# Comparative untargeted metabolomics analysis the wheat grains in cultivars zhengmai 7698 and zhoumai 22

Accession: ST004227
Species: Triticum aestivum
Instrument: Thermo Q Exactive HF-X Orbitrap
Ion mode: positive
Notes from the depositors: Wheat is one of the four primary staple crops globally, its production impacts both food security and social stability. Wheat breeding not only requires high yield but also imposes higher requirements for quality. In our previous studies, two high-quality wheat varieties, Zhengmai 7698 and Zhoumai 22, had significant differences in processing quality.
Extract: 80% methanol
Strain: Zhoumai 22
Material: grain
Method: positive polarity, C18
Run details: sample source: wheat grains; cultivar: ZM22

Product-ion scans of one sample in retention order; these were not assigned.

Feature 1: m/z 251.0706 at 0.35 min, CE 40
Peak,mass/charge,I(rel)
1,235.7736,284
2,223.0765,372
3,167.0859,376
4,95.0859,284
5,88.0762,999
6,79.0552,272

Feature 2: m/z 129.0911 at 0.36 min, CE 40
Peak,mass/charge,I(rel)
1,79.7450,477
2,62.4242,999
3,60.1335,384
4,57.8414,447

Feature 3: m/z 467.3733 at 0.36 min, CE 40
Peak,mass/charge,I(rel)
1,467.3703,160
2,300.9809,172
3,300.9500,133
4,245.2534,107
5,217.2117,999
6,154.0259,109
7,61.8940,132

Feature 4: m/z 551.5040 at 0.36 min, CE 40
Peak,mass/charge,I(rel)
1,551.5032,999
2,440.0080,787
3,222.2760,583
4,137.9746,713

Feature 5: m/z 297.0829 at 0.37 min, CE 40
Peak,mass/charge,I(rel)
1,281.7878,94
2,230.9570,120
3,216.0606,999
4,205.9958,102
5,135.0438,205

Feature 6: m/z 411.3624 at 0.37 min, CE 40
Peak,mass/charge,I(rel)
1,411.3630,897
2,311.7575,659
3,300.9663,999
4,204.7915,709
5,114.9461,638

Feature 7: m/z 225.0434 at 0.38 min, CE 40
Peak,mass/charge,I(rel)
1,225.0423,384
2,216.1987,460
3,216.1723,999
4,68.9902,143

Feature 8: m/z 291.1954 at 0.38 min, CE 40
Peak,mass/charge,I(rel)
1,258.8141,284
2,216.7164,889
3,216.6899,999
4,62.3780,241

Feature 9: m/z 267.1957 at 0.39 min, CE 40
Peak,mass/charge,I(rel)
1,151.9850,198
2,136.0618,999
3,81.0705,308
4,73.0113,162

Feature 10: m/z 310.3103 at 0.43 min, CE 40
Peak,mass/charge,I(rel)
1,310.3094,999
2,268.8020,305
3,172.0792,329
4,83.0861,286
5,57.0707,294
6,55.0548,252

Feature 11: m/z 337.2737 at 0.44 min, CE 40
Peak,mass/charge,I(rel)
1,337.2719,999
2,300.9467,719
3,95.0858,469
4,81.0706,410

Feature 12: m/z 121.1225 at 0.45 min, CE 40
Peak,mass/charge,I(rel)
1,88.4931,886
2,62.9031,971
3,51.5211,999

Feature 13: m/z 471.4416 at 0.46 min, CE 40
Peak,mass/charge,I(rel)
1,471.4444,450
2,432.3807,459
3,367.2084,438
4,300.9759,999
5,242.9918,499
6,167.0558,469
7,61.0107,472
8,59.0315,423

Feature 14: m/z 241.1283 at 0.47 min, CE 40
Peak,mass/charge,I(rel)
1,196.0974,450
2,181.0501,999
3,161.9518,408
4,124.1657,357
5,109.0283,568
6,81.0341,858

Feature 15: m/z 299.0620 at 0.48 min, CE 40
Peak,mass/charge,I(rel)
1,231.0251,505
2,95.0854,545
3,92.0241,564
4,85.1016,624
5,69.0703,533
6,57.0706,999

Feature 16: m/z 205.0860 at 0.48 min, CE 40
Peak,mass/charge,I(rel)
1,176.0710,30
2,160.0762,49
3,148.0753,46
4,146.0600,51
5,121.0648,41
6,108.0807,30
7,99.0443,33
8,68.0501,32
9,58.0659,999

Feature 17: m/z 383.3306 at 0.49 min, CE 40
Peak,mass/charge,I(rel)
1,383.3283,524
2,300.9525,287
3,240.8179,101
4,215.1562,999
5,215.1306,258
6,202.9858,115
7,81.0702,204

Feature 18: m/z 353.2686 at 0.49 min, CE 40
Peak,mass/charge,I(rel)
1,353.2703,120
2,300.9781,204
3,300.9436,119
4,290.1548,112
5,289.9200,105
6,216.1436,999
7,108.9103,97
8,65.9832,94

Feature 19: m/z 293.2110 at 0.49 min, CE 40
Peak,mass/charge,I(rel)
1,293.2118,999
2,185.8998,810
3,163.8280,711
4,160.8830,675
5,138.8855,633
6,82.9403,669
7,77.0205,683

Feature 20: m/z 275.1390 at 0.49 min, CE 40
Peak,mass/charge,I(rel)
1,275.1390,999
2,219.1734,264
3,219.1477,532
4,115.8604,132

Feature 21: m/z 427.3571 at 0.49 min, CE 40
Peak,mass/charge,I(rel)
1,300.9716,411
2,241.0441,163
3,216.7616,999
4,132.9034,143
5,77.9336,131

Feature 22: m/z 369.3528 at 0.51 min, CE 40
Peak,mass/charge,I(rel)
1,369.3497,140
2,300.9501,226
3,216.2672,999
4,204.7682,134

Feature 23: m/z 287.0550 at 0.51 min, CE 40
Peak,mass/charge,I(rel)
1,287.0527,910
2,225.7941,157
3,217.8625,999
4,95.0867,217
5,81.0338,243

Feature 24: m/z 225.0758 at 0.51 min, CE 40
Peak,mass/charge,I(rel)
1,217.8039,999
2,184.9543,419
3,138.9724,329
4,136.9722,463
5,134.9590,508
6,132.9798,539
7,116.9483,335
8,102.9690,286
9,84.9600,279
10,72.9378,441

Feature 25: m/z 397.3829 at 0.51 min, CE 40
Peak,mass/charge,I(rel)
1,383.7980,999
2,382.8001,387
3,365.7896,527
4,337.8044,567
5,336.8035,479
6,308.8078,439
7,287.8145,701
8,271.8216,408
9,208.8835,634
10,84.9602,409

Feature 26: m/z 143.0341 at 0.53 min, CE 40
Peak,mass/charge,I(rel)
1,143.0341,47
2,102.9705,42
3,84.9602,999
4,56.9655,36

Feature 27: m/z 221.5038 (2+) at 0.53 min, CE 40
Peak,mass/charge,I(rel)
1,215.9666,51
2,206.9282,48
3,192.9112,109
4,174.9005,78
5,160.0755,65
6,148.0758,62
7,90.9771,48
8,84.9603,53
9,74.0606,48
10,58.0658,999

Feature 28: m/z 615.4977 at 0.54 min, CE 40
Peak,mass/charge,I(rel)
1,615.4941,999
2,300.9609,172
3,293.7550,54
4,196.8510,63
5,117.9541,50
6,84.8837,50
7,69.0113,44

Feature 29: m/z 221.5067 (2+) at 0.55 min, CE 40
Peak,mass/charge,I(rel)
1,206.9283,31
2,192.9114,86
3,174.9009,71
4,160.0758,51
5,148.0756,54
6,90.9772,48
7,84.9602,37
8,74.0607,38
9,58.0659,999

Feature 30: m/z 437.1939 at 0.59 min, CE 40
Peak,mass/charge,I(rel)
1,437.1908,999
2,300.9579,73
3,95.0469,25
4,90.9062,23
5,87.1230,26
6,84.9600,24
7,83.1144,22
8,56.0420,22

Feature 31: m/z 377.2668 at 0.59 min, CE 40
Peak,mass/charge,I(rel)
1,377.2663,999
2,315.6723,54
3,300.9788,70
4,284.3340,49
5,276.1086,49
6,218.1400,316
7,186.0882,46
8,84.9602,71

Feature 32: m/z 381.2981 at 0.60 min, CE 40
Peak,mass/charge,I(rel)
1,381.2993,999
2,357.8817,65
3,300.9756,108
4,244.0942,67
5,216.8691,256
6,216.8424,338

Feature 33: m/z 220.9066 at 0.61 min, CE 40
Peak,mass/charge,I(rel)
1,220.9063,82
2,202.8953,49
3,192.9111,45
4,174.9008,47
5,160.0756,68
6,148.0759,65
7,104.1074,33
8,74.0608,38
9,58.0659,999

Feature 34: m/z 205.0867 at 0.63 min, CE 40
Peak,mass/charge,I(rel)
1,191.9721,82
2,190.9972,68
3,177.9566,78
4,163.9770,35
5,159.0806,34
6,146.0598,51
7,145.9667,54
8,108.0809,31
9,58.0658,999

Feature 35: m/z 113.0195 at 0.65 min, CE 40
Peak,mass/charge,I(rel)
1,99.0034,999
2,90.3096,580
3,81.6251,542
4,80.2605,553
5,74.6249,597
6,68.2438,584
7,62.3936,819

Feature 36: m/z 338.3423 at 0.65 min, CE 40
Peak,mass/charge,I(rel)
1,338.3398,999
2,323.9168,299
3,309.9005,253
4,95.0860,244
5,83.0862,258
6,81.0704,248
7,69.0706,310
8,67.0551,227
9,57.0706,345
10,55.0551,243

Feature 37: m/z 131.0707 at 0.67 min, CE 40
Peak,mass/charge,I(rel)
1,117.9460,328
2,105.9350,271
3,102.9696,129
4,99.9353,206
5,90.9480,254
6,84.9602,831
7,72.9377,560
8,70.9582,157
9,55.9459,152
10,55.9351,999

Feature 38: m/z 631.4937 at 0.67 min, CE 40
Peak,mass/charge,I(rel)
1,631.4891,999
2,300.9639,137
3,217.1083,599
4,83.9391,72

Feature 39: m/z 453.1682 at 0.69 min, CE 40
Peak,mass/charge,I(rel)
1,453.1645,571
2,300.9834,178
3,300.9426,120
4,237.0044,85
5,213.7594,999
6,84.9606,93
7,83.0441,68

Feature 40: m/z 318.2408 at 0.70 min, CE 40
Peak,mass/charge,I(rel)
1,318.2426,999
2,300.9886,214
3,300.9471,467
4,218.8695,178
5,159.9961,105
6,136.9630,104
7,84.9605,190
8,56.9655,113

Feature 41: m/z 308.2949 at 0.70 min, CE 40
Peak,mass/charge,I(rel)
1,308.2948,853
2,294.8835,203
3,276.8730,756
4,258.8630,358
5,236.8791,321
6,226.8932,259
7,218.8687,999
8,216.1415,513
9,208.8837,693
10,190.8730,447

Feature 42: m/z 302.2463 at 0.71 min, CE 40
Peak,mass/charge,I(rel)
1,302.2470,999
2,220.1704,80
3,219.1488,158
4,177.9260,31
5,164.1072,97

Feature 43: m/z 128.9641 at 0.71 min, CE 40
Peak,mass/charge,I(rel)
1,123.7488,489
2,96.9382,554
3,85.9749,399
4,71.6641,377
5,62.4540,999
6,56.9198,410

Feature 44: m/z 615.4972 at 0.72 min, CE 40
Peak,mass/charge,I(rel)
1,615.4950,999
2,300.9542,82
3,95.0858,47
4,81.0703,58
5,67.0550,49

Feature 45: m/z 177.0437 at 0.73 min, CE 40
Peak,mass/charge,I(rel)
1,158.9739,203
2,148.9895,418
3,132.9947,264
4,130.9789,999
5,114.9842,481
6,90.9481,192
7,84.9602,221
8,72.9378,219
9,70.9585,309
10,56.9429,259

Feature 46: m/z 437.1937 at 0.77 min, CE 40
Peak,mass/charge,I(rel)
1,437.1915,999
2,359.3934,29
3,333.9798,32
4,300.9638,120
5,296.0606,30
6,279.0836,31
7,275.7254,35
8,214.8347,420
9,86.8663,32
10,51.0013,28

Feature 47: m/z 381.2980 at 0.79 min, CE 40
Peak,mass/charge,I(rel)
1,381.2986,999
2,325.8404,81
3,300.9778,176
4,215.2570,504
5,215.2304,343
6,193.1907,72
7,125.0938,86
8,113.9110,88
9,68.0075,93

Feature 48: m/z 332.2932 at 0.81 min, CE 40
Peak,mass/charge,I(rel)
1,332.2920,999
2,313.8464,152
3,84.9601,113
4,55.0483,93

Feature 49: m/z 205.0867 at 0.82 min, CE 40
Peak,mass/charge,I(rel)
1,191.9726,44
2,190.9971,45
3,177.9569,48
4,146.0598,37
5,145.9669,34
6,58.0659,999

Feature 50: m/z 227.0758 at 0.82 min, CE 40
Peak,mass/charge,I(rel)
1,219.9334,167
2,213.9226,112
3,209.9275,99
4,203.9390,100
5,201.9229,502
6,185.0294,116
7,183.9123,999
8,144.9975,106
9,130.9822,122
10,55.9352,335

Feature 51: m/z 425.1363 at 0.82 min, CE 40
Peak,mass/charge,I(rel)
1,425.1340,999
2,411.8059,280
3,402.8370,178
4,300.9714,614
5,264.8740,272
6,230.0747,177
7,226.8941,191
8,208.8847,283

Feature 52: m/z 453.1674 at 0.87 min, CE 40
Peak,mass/charge,I(rel)
1,453.1647,999
2,293.7708,161
3,234.9093,156
4,214.0929,219
5,214.0539,730
6,214.0067,234
7,73.0808,155

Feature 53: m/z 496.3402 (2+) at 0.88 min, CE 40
Peak,mass/charge,I(rel)
1,496.3374,513
2,492.1860,90
3,300.9799,102
4,300.9483,151
5,216.1105,642
6,216.0852,172
7,184.0732,999
8,124.9997,196
9,104.1075,510
10,86.0970,214

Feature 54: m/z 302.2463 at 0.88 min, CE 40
Peak,mass/charge,I(rel)
1,302.2466,999
2,249.8289,31
3,220.1700,93
4,164.1071,78
5,94.9753,29
6,81.1024,27
7,72.9377,32
8,55.0548,49

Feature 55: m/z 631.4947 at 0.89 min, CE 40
Peak,mass/charge,I(rel)
1,631.4869,999
2,582.1411,137
3,300.9530,330
4,278.8326,114
5,233.1369,112
6,203.9901,125
7,71.0118,105

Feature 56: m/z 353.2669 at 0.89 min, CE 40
Peak,mass/charge,I(rel)
1,353.2669,999
2,300.9655,190
3,282.0174,119
4,280.0883,90
5,216.9959,901
6,84.9601,111
7,70.0058,97
8,67.0548,115

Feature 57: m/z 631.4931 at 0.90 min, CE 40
Peak,mass/charge,I(rel)
1,631.4883,999
2,599.4831,99
3,300.9672,527
4,188.2385,85
5,170.9084,89
6,160.1691,79
7,126.9607,90
8,66.9605,84

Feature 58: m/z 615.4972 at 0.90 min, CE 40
Peak,mass/charge,I(rel)
1,615.4935,999
2,300.9886,48
3,300.9557,67
4,227.9563,39
5,218.1219,61
6,218.0962,208
7,139.0029,40
8,72.0060,40
9,62.9914,35

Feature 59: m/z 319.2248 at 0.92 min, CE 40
Peak,mass/charge,I(rel)
1,319.2264,881
2,300.9586,506
3,218.8684,999
4,208.8832,541
5,74.0944,427

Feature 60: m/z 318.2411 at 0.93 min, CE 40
Peak,mass/charge,I(rel)
1,318.2421,877
2,300.9705,286
3,218.8701,195
4,215.0593,999
5,74.0119,83
